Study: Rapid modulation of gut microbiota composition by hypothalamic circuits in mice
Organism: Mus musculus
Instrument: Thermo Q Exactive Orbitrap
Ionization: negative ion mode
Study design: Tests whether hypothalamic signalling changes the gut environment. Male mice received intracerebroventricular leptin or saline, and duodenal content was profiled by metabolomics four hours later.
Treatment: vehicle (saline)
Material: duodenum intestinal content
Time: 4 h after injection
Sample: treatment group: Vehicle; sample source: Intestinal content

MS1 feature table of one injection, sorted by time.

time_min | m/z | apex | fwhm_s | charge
10.29 | 175.9427 | 9.8e4 | 45 | -
10.29 | 159.8797 | 9.6e4 | 16 | -
10.29 | 92.0107 | 7.9e4 | 28 | -
10.29 | 245.9473 | 7.5e4 | 29 | -
10.29 | 91.0211 | 6.2e4 | 22 | -
10.29 | 227.9372 | 6.1e4 | 38 | -
10.29 | 135.0464 | 4.7e4 | 32 | -
10.29 | 304.2365 | 4.1e4 | 45 | -
10.35 | 201.8028 | 7.5e5 | 29 | -
10.35 | 236.9714 | 5.9e5 | 13 | -
10.35 | 149.0465 | 5.9e5 | 60 | -
10.35 | 221.9033 | 5.0e5 | 22 | -
10.35 | 98.9499 | 3.6e5 | 16 | -
10.35 | 91.0285 | 2.8e5 | 13 | -
10.35 | 217.1198 | 2.7e5 | 22 | -
10.35 | 248.9219 | 2.7e5 | 22 | -
10.35 | 253.8267 | 2.6e5 | 16 | -
10.35 | 112.9891 | 2.4e5 | 22 | -
10.35 | 134.8960 | 2.4e5 | 13 | -
10.35 | 256.8218 | 2.2e5 | 19 | -
10.35 | 153.8696 | 2.1e5 | 16 | -
10.35 | 219.8458 | 2.1e5 | 19 | -
10.35 | 258.8185 | 1.8e5 | 19 | -
10.35 | 103.0048 | 1.6e5 | 57 | -
10.35 | 96.9611 | 1.5e5 | 13 | -
10.35 | 221.8428 | 1.5e5 | 13 | -
10.35 | 425.1811 | 1.4e5 | 22 | -
10.35 | 389.2043 | 1.3e5 | 32 | -
10.35 | 332.1255 | 1.3e5 | 22 | -
10.35 | 155.8668 | 1.2e5 | 19 | -
10.35 | 205.0360 | 1.2e5 | 92 | -
10.35 | 352.1516 | 1.1e5 | 16 | -
10.35 | 163.0412 | 1.0e5 | 29 | -
10.35 | 261.8129 | 9.6e4 | 13 | -
10.35 | 150.0407 | 9.5e4 | 26 | -
10.35 | 260.8157 | 8.3e4 | 13 | -
10.35 | 127.0162 | 7.2e4 | 67 | -
10.35 | 116.9299 | 6.4e4 | 16 | -
10.35 | 190.0515 | 5.2e4 | 26 | -
10.35 | 386.0862 | 5.2e4 | 25 | -
10.35 | 63.9925 | 4.0e4 | 13 | -
10.35 | 82.9465 | 3.7e4 | 16 | -
10.40 | 116.0730 | 8.8e5 | 16 | -
10.40 | 154.9998 | 7.3e5 | 57 | -
10.40 | 124.9562 | 5.7e5 | 16 | -
10.40 | 190.0188 | 5.1e5 | 13 | -
10.40 | 129.0207 | 4.7e5 | 64 | -
10.40 | 147.0310 | 4.6e5 | 64 | -
10.40 | 131.0362 | 4.4e5 | 60 | -
10.40 | 120.0137 | 4.1e5 | 16 | -
10.40 | 114.0573 | 3.8e5 | 38 | -
10.40 | 154.0157 | 3.7e5 | 23 | -
10.40 | 154.0587 | 3.7e5 | 29 | -
10.40 | 146.0471 | 3.4e5 | 64 | -
10.40 | 90.9811 | 3.4e5 | 45 | -
10.40 | 197.0674 | 3.4e5 | 32 | -
10.40 | 151.0623 | 3.1e5 | 32 | -
10.40 | 112.0417 | 2.6e5 | 13 | -
10.40 | 222.0269 | 2.6e5 | 23 | -
10.40 | 73.0296 | 2.2e5 | 83 | -
10.40 | 137.1057 | 2.1e5 | 26 | -
10.40 | 239.0775 | 1.8e5 | 51 | -
10.40 | 160.0626 | 1.8e5 | 41 | -
10.40 | 158.0833 | 1.6e5 | 73 | -
10.40 | 187.0984 | 1.5e5 | 51 | -
10.40 | 161.0103 | 1.4e5 | 57 | -
10.40 | 172.0990 | 1.4e5 | 61 | -
10.40 | 122.0869 | 1.3e5 | 16 | -
10.40 | 172.0262 | 1.3e5 | 41 | -
10.40 | 88.0045 | 1.1e5 | 23 | -
10.40 | 188.0572 | 1.1e5 | 41 | -
10.40 | 173.0828 | 9.8e4 | 54 | -
10.40 | 113.0006 | 9.8e4 | 38 | -
10.40 | 80.9560 | 9.6e4 | 25 | -
10.40 | 218.1038 | 8.9e4 | 57 | -
10.40 | 124.0417 | 6.3e4 | 38 | -
10.40 | 134.0505 | 6.1e4 | 35 | -
10.40 | 236.0779 | 6.1e4 | 22 | -
10.40 | 165.0568 | 5.7e4 | 45 | -
10.40 | 165.0760 | 5.5e4 | 32 | -
10.40 | 295.2279 | 5.4e4 | 19 | -
10.40 | 174.0781 | 5.4e4 | 22 | -
10.40 | 157.0377 | 5.1e4 | 32 | -
10.45 | 173.0940 | 6.4e5 | 10 | 1
10.45 | 219.0150 | 4.7e5 | 45 | -
10.45 | 137.0368 | 1.9e5 | 38 | -
10.45 | 274.1404 | 1.9e5 | 10 | -
10.45 | 301.1519 | 1.3e5 | 10 | -
10.45 | 190.0552 | 1.1e5 | 76 | -
10.45 | 92.9755 | 9.5e4 | 124 | -
10.45 | 176.0396 | 8.4e4 | 51 | -
10.45 | 453.2860 | 8.3e4 | 80 | -
10.45 | 325.2387 | 8.1e4 | 207 | -
10.45 | 281.2485 | 6.9e4 | 38 | -
10.45 | 185.0575 | 5.3e4 | 35 | -
10.45 | 401.2917 | 4.3e4 | 38 | -
10.45 | 181.0376 | 4.1e4 | 29 | -
10.51 | 91.0283 | 2.9e5 | 19 | -
10.51 | 207.9946 | 2.6e5 | 13 | -
10.51 | 108.9032 | 1.6e5 | 16 | -
10.51 | 487.9965 | 1.3e5 | 13 | -
10.51 | 192.0675 | 8.1e4 | 93 | -
10.51 | 110.9004 | 7.3e4 | 13 | -
10.51 | 173.0576 | 4.7e4 | 51 | -
10.56 | 91.0136 | 1.7e5 | 54 | -
10.56 | 122.9272 | 7.6e4 | 19 | -
10.61 | 128.9552 | 1.0e6 | 19 | -
10.61 | 286.8533 | 5.6e5 | 19 | -
10.61 | 128.9536 | 3.0e5 | 22 | -
10.61 | 538.7362 | 9.1e4 | 16 | -
10.61 | 622.7005 | 7.1e4 | 13 | -
10.67 | 288.8508 | 3.9e5 | 16 | -
10.67 | 370.8149 | 3.6e5 | 19 | -
10.67 | 202.8928 | 3.5e5 | 19 | -
10.67 | 128.9205 | 2.8e5 | 19 | -
10.67 | 290.0645 | 2.7e5 | 13 | -
10.67 | 552.7609 | 2.4e5 | 19 | -
10.67 | 468.8011 | 2.3e5 | 19 | -
10.67 | 146.0834 | 2.1e5 | 19 | -
10.67 | 372.8122 | 1.9e5 | 19 | -
10.67 | 454.7763 | 1.9e5 | 16 | -
10.67 | 204.8897 | 1.5e5 | 19 | -
10.67 | 145.9509 | 1.5e5 | 29 | -
10.67 | 456.7730 | 1.3e5 | 16 | -
10.67 | 296.8998 | 1.2e5 | 16 | -
10.67 | 128.9755 | 9.2e4 | 16 | -
10.67 | 540.7342 | 7.8e4 | 16 | -
10.67 | 171.0785 | 7.5e4 | 26 | -
10.67 | 128.9797 | 5.6e4 | 19 | -
10.67 | 886.6112 | 5.3e4 | 16 | -
10.72 | 716.6904 | 4.2e5 | 19 | -
10.72 | 172.9866 | 4.0e5 | 26 | -
10.72 | 718.6887 | 3.6e5 | 16 | -
10.72 | 384.8392 | 2.8e5 | 19 | -
10.72 | 300.8780 | 2.4e5 | 19 | -
10.72 | 800.6521 | 2.2e5 | 16 | 1
10.72 | 142.9763 | 1.1e5 | 22 | -
10.72 | 636.7263 | 1.0e5 | 16 | -
10.72 | 84.9697 | 1.0e5 | 19 | -
10.72 | 884.6135 | 7.9e4 | 13 | -
10.72 | 216.9174 | 7.6e4 | 19 | -
10.72 | 74.2222 | 6.5e4 | 19 | -
10.77 | 91.0274 | 3.6e5 | 29 | -
10.77 | 280.9082 | 1.2e5 | 22 | -
10.77 | 132.9630 | 1.0e5 | 22 | -
10.77 | 720.6881 | 7.2e4 | 16 | -
10.77 | 266.9497 | 5.5e4 | 26 | -
10.83 | 194.0676 | 1.2e5 | 19 | -
10.83 | 196.9477 | 9.3e4 | 41 | -
10.83 | 214.0491 | 4.5e4 | 16 | -
10.93 | 124.0125 | 7.9e5 | 13 | -
10.93 | 197.9407 | 4.8e5 | 10 | -
10.93 | 124.0451 | 2.8e5 | 13 | -
10.93 | 224.0781 | 5.5e4 | 19 | -
10.99 | 125.0057 | 1.0e6 | 13 | -
10.99 | 207.0516 | 5.0e5 | 111 | -
10.99 | 191.9956 | 3.5e5 | 16 | -
10.99 | 90.9818 | 3.3e5 | 41 | -
11.04 | 280.2363 | 4.9e4 | 38 | -
11.09 | 140.9873 | 6.0e5 | 16 | -
11.09 | 686.1438 | 4.9e5 | 13 | 1
11.09 | 196.0734 | 2.8e5 | 10 | -
11.09 | 98.9498 | 2.6e5 | 13 | -
11.09 | 172.9588 | 2.5e5 | 25 | -
11.09 | 294.0285 | 2.4e5 | 16 | -
11.09 | 99.0096 | 1.5e5 | 28 | -
11.09 | 174.0998 | 1.1e5 | 54 | -
11.09 | 91.0172 | 6.6e4 | 79 | -
11.09 | 96.0100 | 5.6e4 | 22 | -
11.14 | 105.0205 | 9.1e5 | 22 | -
11.14 | 126.9372 | 8.0e5 | 13 | -
11.14 | 173.0100 | 7.3e5 | 13 | -
11.14 | 331.1622 | 6.9e5 | 13 | -
11.14 | 165.0414 | 5.9e5 | 19 | -
11.14 | 179.0570 | 5.6e5 | 13 | -
11.14 | 154.9997 | 5.0e5 | 16 | -
11.14 | 122.0593 | 5.0e5 | 9 | -
11.14 | 128.9342 | 4.8e5 | 19 | -
11.14 | 119.0492 | 4.2e5 | 9 | -
11.14 | 175.0257 | 3.9e5 | 13 | -
11.14 | 345.1780 | 3.3e5 | 13 | -
11.14 | 190.0188 | 3.1e5 | 13 | -
11.14 | 77.0287 | 2.8e5 | 16 | -
11.14 | 192.0344 | 2.7e5 | 9 | -
11.14 | 164.0574 | 2.5e5 | 9 | -
11.14 | 133.0102 | 2.3e5 | 9 | -
11.14 | 375.1884 | 2.1e5 | 9 | -
11.14 | 217.1198 | 2.1e5 | 9 | -
11.14 | 82.9546 | 2.1e5 | 19 | -
11.14 | 187.9426 | 2.1e5 | 16 | -
11.14 | 337.0778 | 2.1e5 | 12 | -
11.14 | 152.9970 | 1.5e5 | 19 | -
11.14 | 83.0256 | 1.5e5 | 22 | -
11.14 | 112.0417 | 1.5e5 | 19 | -
11.14 | 514.2835 | 1.2e5 | 13 | -
11.14 | 203.9372 | 8.3e4 | 25 | -
11.14 | 72.9933 | 7.5e4 | 19 | -
11.14 | 372.1886 | 7.1e4 | 22 | -
11.14 | 159.0674 | 5.2e4 | 25 | -
11.14 | 126.0210 | 5.2e4 | 25 | -
